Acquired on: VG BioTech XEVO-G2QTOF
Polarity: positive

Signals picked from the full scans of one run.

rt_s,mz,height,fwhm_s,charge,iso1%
150,449.138,2.8e2,6,-,-
150,339.156,2.1e2,2,-,-
150,692.144,1.8e2,3,-,-
150,154.991,1.6e2,14,-,-
150,148.060,1.2e2,2,-,-
150,145.084,1.2e2,4,-,-
151,674.164,3.9e2,4,-,-
151,171.099,2.4e2,8,-,-
151,274.105,2.5e2,8,-,-
152,171.992,2.5e2,6,-,-
152,232.153,1.6e2,5,-,-
152,661.193,1.4e2,3,-,-
153,402.215,5.1e2,5,-,-
153,692.153,3.3e2,3,-,-
153,182.985,2.8e2,6,-,-
153,363.121,1.9e2,3,-,-
153,153.054,1.5e2,6,-,-
153,155.032,1.3e2,5,-,-
154,517.128,4.9e2,4,-,-
154,658.177,2.9e2,4,-,-
154,418.247,5.8e2,2,-,-
154,281.099,5.7e2,2,-,-
154,139.038,3.7e2,5,-,-
154,209.154,2.9e2,3,-,-
154,155.070,2.1e2,5,-,-
154,138.092,1.6e2,4,-,-
155,130.966,5.4e2,4,-,-
155,235.142,4.6e2,4,-,-
155,128.951,3.4e2,5,-,-
155,144.101,3.1e2,3,-,-
155,186.953,2.6e2,3,-,-
155,689.184,2.1e2,3,-,-
155,135.100,3.4e2,6,-,-
155,169.083,1.5e2,6,-,-
155,1012.249,1.4e2,11,-,-
155,113.058,2.9e2,5,-,-
155,151.075,2.0e2,9,-,-
155,423.185,1.9e2,6,-,-
155,711.198,1.8e2,3,-,-
155,213.070,1.3e2,2,-,-
156,456.142,1.8e2,2,-,-
156,341.067,1.7e2,3,-,-
156,177.056,2.7e2,2,-,-
156,375.104,2.4e2,5,-,-
156,158.004,1.2e2,2,-,-
156,692.176,3.7e2,3,-,-
156,674.177,1.8e2,1,-,-
156,115.076,1.7e2,5,-,-
156,474.175,1.5e2,5,-,-
157,443.231,1.8e2,5,-,-
157,127.074,1.7e2,4,-,-
157,117.091,1.3e2,2,-,-
157,705.174,3.3e2,4,1,57
157,169.978,2.4e2,2,-,-
157,182.983,2.3e2,3,-,-
157,197.082,1.6e2,2,-,-
157,341.073,2.4e2,2,-,-
157,693.195,1.9e2,4,-,-
157,477.174,1.9e2,2,-,-
157,481.167,1.7e2,3,-,-
157,317.107,1.7e2,2,-,-
157,99.079,1.5e2,3,-,-
157,363.117,1.4e2,2,-,-
157,355.155,1.3e2,3,-,-
157,519.150,1.2e2,3,-,-
158,708.166,2.1e2,1,-,-
158,128.949,2.1e2,2,-,-
158,516.129,2.0e2,3,-,-
158,127.039,1.8e2,4,-,-
158,356.097,1.6e2,2,-,-
158,168.066,1.6e2,3,-,-
158,474.106,2.6e2,3,-,-
158,172.096,2.3e2,4,-,-
158,480.147,1.5e2,3,-,-
158,165.091,1.4e2,3,-,-
158,803.135,1.3e2,4,-,-
158,185.077,1.2e2,2,-,-
158,137.060,2.5e2,4,-,-
158,363.108,2.3e2,2,-,-
159,224.128,6.0e2,3,-,-
159,449.041,4.6e2,6,-,-
159,341.061,2.0e2,3,-,-
159,456.135,1.9e2,2,-,-
159,404.226,1.6e2,3,-,-
159,243.088,1.3e2,7,-,-
159,710.208,4.8e2,9,-,-
159,705.162,3.7e2,5,-,-
159,408.016,2.8e2,5,-,-
159,157.050,2.5e2,6,-,-
159,354.112,2.3e2,4,-,-
159,690.175,2.2e2,8,-,-
159,177.049,1.5e2,8,-,-
160,177.053,5.4e2,7,-,-
160,660.252,5.4e2,5,-,-
160,133.029,2.7e2,6,-,-
160,194.136,1.5e2,6,-,-
160,298.090,1.4e2,7,-,-
160,213.120,1.3e2,8,-,-
160,601.084,1.3e2,7,-,-
161,763.121,4.7e2,5,-,-
161,762.107,4.6e2,6,-,-
161,337.092,3.7e2,4,-,-
161,1114.195,2.5e2,6,-,-
161,175.064,1.5e2,6,-,-
163,325.093,6.2e2,5,-,-
163,1116.205,5.9e2,5,-,-
163,145.028,4.7e2,5,-,-
163,354.095,4.1e2,6,-,-
163,335.076,3.1e2,6,-,-
163,321.144,2.8e2,5,-,-
163,390.171,2.0e2,5,-,-
163,400.160,1.5e2,7,-,-
163,158.120,2.9e2,5,-,-
163,167.070,2.0e2,8,-,-
163,113.060,1.9e2,7,-,-
163,131.068,1.2e2,7,-,-
164,692.198,5.0e2,7,-,-
164,132.044,3.3e2,5,-,-
164,659.168,2.4e2,6,-,-
164,747.164,2.2e2,10,1,61
164,225.147,1.3e2,6,-,-
165,707.193,4.2e2,5,-,-
165,346.130,3.3e2,5,-,-
165,243.170,2.6e2,2,-,-
165,501.142,2.5e2,5,-,-
165,207.138,2.3e2,7,-,-
166,196.097,2.8e2,4,-,-
166,273.055,2.3e2,10,-,-
166,145.049,1.8e2,8,-,-
166,185.119,1.8e2,9,-,-
166,382.204,1.2e2,7,-,-
166,692.164,3.4e2,7,-,-
166,320.168,3.1e2,7,-,-
166,158.115,2.0e2,6,-,-
166,127.075,1.9e2,8,-,-
166,274.108,1.4e2,6,-,-
167,661.190,5.3e2,7,-,-
167,182.985,2.8e2,20,-,-
167,726.216,1.9e2,11,-,-
167,488.120,1.8e2,7,-,-
167,324.107,1.4e2,4,-,-
167,121.065,2.1e2,8,-,-
168,281.098,3.6e2,5,-,-
168,458.240,3.6e2,4,-,-
168,520.277,3.3e2,4,-,-
170,295.060,4.6e2,9,-,-
170,705.155,3.6e2,10,1,31
171,487.123,3.1e2,8,-,-
171,110.020,2.9e2,16,-,-
171,659.149,2.4e2,9,-,-
171,694.211,2.3e2,8,-,-
171,182.082,2.2e2,12,-,-
171,501.136,2.0e2,11,-,-
171,394.592,1.6e2,7,-,-
172,706.183,1.4e2,11,-,-
172,513.102,1.2e2,6,-,-
173,169.977,1.8e2,4,-,-
173,341.134,1.4e2,8,-,-
173,488.133,1.3e2,4,-,-
173,181.086,3.5e2,5,-,-
174,517.143,3.5e2,6,-,-
174,628.176,2.9e2,5,-,-
174,198.075,2.6e2,5,-,-
174,186.958,2.5e2,12,-,-
174,711.196,2.4e2,4,-,-
175,266.152,3.5e2,7,-,-
175,414.075,2.5e2,4,-,-
175,826.137,1.7e2,4,-,-
176,515.131,3.1e2,4,-,-
176,466.095,3.0e2,6,-,-
176,183.066,2.7e2,5,-,-
176,675.189,1.6e2,5,-,-
176,514.191,5.9e2,5,-,-
176,407.134,3.1e2,6,-,-
176,320.164,2.4e2,4,-,-
178,205.123,5.6e2,4,-,-
178,223.131,3.5e2,7,-,-
178,111.020,2.2e2,5,-,-
178,154.992,1.8e2,5,-,-
178,674.156,1.6e2,8,-,-
178,141.093,1.3e2,5,-,-
178,706.165,1.2e2,4,-,-
178,155.107,1.2e2,5,-,-
179,447.119,3.1e2,7,-,-
179,167.108,1.7e2,9,-,-
179,207.136,1.6e2,8,-,-
179,387.206,3.5e2,3,-,-
179,171.993,2.3e2,5,-,-
179,213.111,2.2e2,6,-,-
179,689.171,1.3e2,3,-,-
179,288.146,1.2e2,5,-,-
179,222.078,4.1e2,2,-,-
179,165.093,3.9e2,4,-,-
179,323.120,2.9e2,3,-,-
179,141.959,1.9e2,5,-,-
179,180.101,1.8e2,4,-,-
179,347.116,1.4e2,6,-,-
179,197.119,1.4e2,5,-,-
179,169.975,1.4e2,3,-,-
180,165.090,2.9e2,7,-,-
180,199.988,2.0e2,4,-,-
180,245.079,1.2e2,3,-,-
180,225.148,3.8e2,4,-,-
180,139.039,3.4e2,3,-,-
180,517.132,3.0e2,7,-,-
180,930.223,2.1e2,3,-,-
180,169.121,1.6e2,3,-,-
180,339.049,1.5e2,6,-,-
180,443.166,3.3e2,3,-,-
180,930.198,3.0e2,3,-,-
180,186.953,2.6e2,8,-,-
180,450.267,1.4e2,4,-,-
181,130.158,2.9e2,4,-,-
181,708.184,1.6e2,8,-,-
181,193.123,1.4e2,9,-,-
181,707.199,1.4e2,7,-,-
181,153.090,1.9e2,2,-,-
182,377.063,3.3e2,4,-,-
182,153.126,2.7e2,8,-,-
182,417.158,2.4e2,4,-,-
182,658.150,2.4e2,8,-,-
182,579.211,2.1e2,3,-,-
183,443.229,4.9e2,5,-,-
183,156.102,2.7e2,3,-,-
183,613.174,2.4e2,10,-,-
183,597.165,1.2e2,6,-,-
183,400.162,6.0e2,4,-,-
183,795.163,1.9e2,9,-,-
183,144.079,1.3e2,8,-,-
185,181.048,5.6e2,6,-,-
185,384.174,1.8e2,8,-,-
185,660.151,1.4e2,7,-,-
187,171.100,1.7e2,6,-,-
187,195.102,1.2e2,17,-,-
188,354.094,3.9e2,8,-,-
188,427.155,2.9e2,6,-,-
188,113.058,2.6e2,9,-,-
188,179.107,2.6e2,9,-,-
188,71.049,1.6e2,6,-,-
188,761.222,1.5e2,9,-,-
188,135.042,1.2e2,9,-,-
189,596.169,5.0e2,12,-,-
189,474.251,2.4e2,9,-,-
190,787.241,5.9e2,7,-,-
190,181.083,2.6e2,5,-,-
190,318.138,6.0e2,7,-,-
190,402.186,5.5e2,7,-,-
190,227.163,3.8e2,6,-,-
190,199.135,1.9e2,8,-,-
190,182.984,1.6e2,14,-,-
190,707.167,1.6e2,12,-,-
191,495.227,3.9e2,9,-,-
191,693.195,1.7e2,9,-,-
191,186.958,1.5e2,7,-,-
192,495.222,5.7e2,10,2,73
192,916.216,3.9e2,7,-,-
192,330.481,2.7e2,6,-,-
192,187.134,1.8e2,11,-,-
192,139.038,1.6e2,5,-,-
192,371.112,1.5e2,9,-,-
195,309.100,2.2e2,8,-,-
196,606.272,2.6e2,6,-,-
196,446.193,2.5e2,8,-,-
196,660.172,2.3e2,6,-,-
196,367.149,1.8e2,11,-,-
196,153.126,1.6e2,18,-,-
196,155.107,1.5e2,9,-,-
197,127.038,5.3e2,6,-,-
197,425.143,4.6e2,8,-,-
197,85.029,4.6e2,4,-,-
197,859.233,3.9e2,6,-,-
197,229.073,3.1e2,5,-,-
197,303.127,2.3e2,6,-,-
197,297.109,1.5e2,5,-,-
197,457.080,5.7e2,6,-,-
197,422.139,4.1e2,9,-,-
198,1040.422,5.6e2,4,-,-
198,171.993,1.9e2,22,-,-
198,169.088,1.5e2,20,-,-
199,639.286,3.4e2,5,-,-
199,757.210,3.0e2,13,-,-
199,169.126,1.8e2,2,-,-
200,622.271,5.8e2,4,-,-
200,620.250,5.4e2,5,-,-
200,225.076,4.8e2,5,-,-
200,391.080,4.3e2,4,-,-
200,171.020,3.3e2,4,-,-
200,289.082,3.1e2,8,-,-
200,359.177,2.7e2,6,-,-
200,227.126,2.0e2,9,-,-
200,482.179,1.4e2,7,-,-
200,375.063,3.2e2,5,-,-
200,227.131,3.1e2,7,-,-
200,609.302,2.7e2,5,-,-
200,359.166,2.4e2,3,-,-
200,139.039,2.0e2,7,-,-
200,129.053,1.8e2,5,-,-
200,154.990,1.5e2,15,-,-
201,343.176,2.5e2,5,-,-
201,375.073,2.2e2,7,-,-
201,181.123,2.2e2,6,-,-
201,175.060,1.5e2,4,-,-
201,185.115,1.4e2,9,-,-
201,707.182,1.3e2,8,-,-
201,193.124,1.3e2,6,-,-
202,137.060,4.4e2,4,-,-
202,365.131,4.1e2,8,-,-
202,429.171,1.7e2,8,-,-
202,127.112,1.6e2,5,-,-
202,125.095,1.4e2,36,-,-
203,434.275,6.0e2,5,-,-
203,151.111,5.9e2,3,-,-
203,389.213,2.9e2,4,-,-
203,153.089,1.8e2,10,-,-
203,838.390,1.4e2,4,-,-
203,148.057,1.3e2,5,-,-
204,371.204,3.7e2,7,-,-
204,185.080,2.5e2,6,-,-
204,181.048,1.7e2,6,-,-
204,347.144,1.5e2,7,-,-
204,404.183,1.5e2,7,-,-
204,149.132,1.2e2,5,-,-
205,139.073,1.4e2,7,-,-
205,109.103,1.3e2,10,-,-
206,588.261,4.0e2,4,-,-
206,528.270,3.7e2,6,-,-
206,169.978,1.8e2,6,-,-
206,165.052,1.5e2,9,-,-
206,147.116,5.5e2,12,-,-
206,151.075,3.6e2,6,-,-
206,607.288,3.1e2,5,-,-
206,330.173,2.7e2,4,-,-
206,379.174,2.5e2,7,-,-
206,549.251,2.3e2,7,-,-
206,622.266,1.9e2,7,-,-
206,750.321,1.6e2,4,-,-
207,643.300,1.9e2,8,-,-
207,201.167,1.9e2,5,-,-
208,95.085,5.7e2,5,-,-
208,440.113,5.1e2,5,-,-
208,151.148,4.5e2,5,-,-
208,119.086,3.1e2,8,-,-
208,421.155,3.0e2,7,-,-
208,121.102,2.6e2,8,-,-
208,165.089,2.2e2,6,-,-
208,145.050,2.0e2,6,-,-
208,169.081,1.4e2,8,-,-
208,390.212,1.2e2,7,-,-
210,135.115,5.1e2,6,-,-
210,137.096,4.3e2,7,-,-
210,148.048,3.2e2,6,-,-
210,110.019,3.0e2,15,-,-
210,167.106,2.1e2,12,-,-
210,107.084,2.0e2,5,-,-
210,417.161,1.4e2,9,-,-
211,476.192,5.4e2,2,-,-
211,549.262,2.5e2,11,-,-
211,186.958,2.1e2,18,-,-
212,339.108,6.0e2,9,-,-
212,610.277,1.6e2,9,-,-
212,541.198,1.4e2,5,-,-
213,624.293,4.1e2,7,-,-
213,428.170,1.4e2,12,-,-
213,179.111,1.3e2,8,-,-
213,173.131,5.1e2,5,-,-
213,371.144,1.7e2,6,-,-
214,97.028,3.2e2,6,-,-
214,181.121,1.4e2,8,-,-
215,469.130,4.6e2,3,-,-
215,640.272,3.4e2,6,-,-
215,145.052,3.4e2,3,-,-
215,549.248,3.2e2,2,-,-
215,627.165,3.0e2,5,-,-
215,325.113,2.8e2,5,-,-
215,436.101,2.8e2,4,-,-
215,428.247,1.8e2,8,-,-
216,127.038,3.6e2,7,-,-
216,121.028,3.1e2,5,-,-
216,155.106,3.1e2,6,-,-
216,307.130,2.5e2,5,-,-
216,85.028,2.1e2,3,-,-
216,227.161,1.8e2,7,-,-
216,209.119,1.6e2,11,-,-
216,419.168,4.2e2,3,-,-
216,368.172,2.7e2,4,-,-
216,640.285,2.2e2,6,-,-
216,145.101,1.2e2,18,-,-
218,506.205,4.9e2,5,-,-
218,133.102,4.9e2,3,-,-
218,409.122,4.6e2,6,-,-
218,195.064,4.1e2,4,-,-
218,167.070,2.2e2,6,-,-
218,151.037,2.2e2,3,-,-
218,127.112,1.4e2,9,-,-
218,147.113,1.3e2,5,-,-
218,592.293,3.6e2,4,-,-
218,377.124,3.2e2,4,-,-
218,209.151,3.2e2,5,-,-
218,137.094,2.8e2,4,-,-
218,111.019,2.6e2,19,-,-
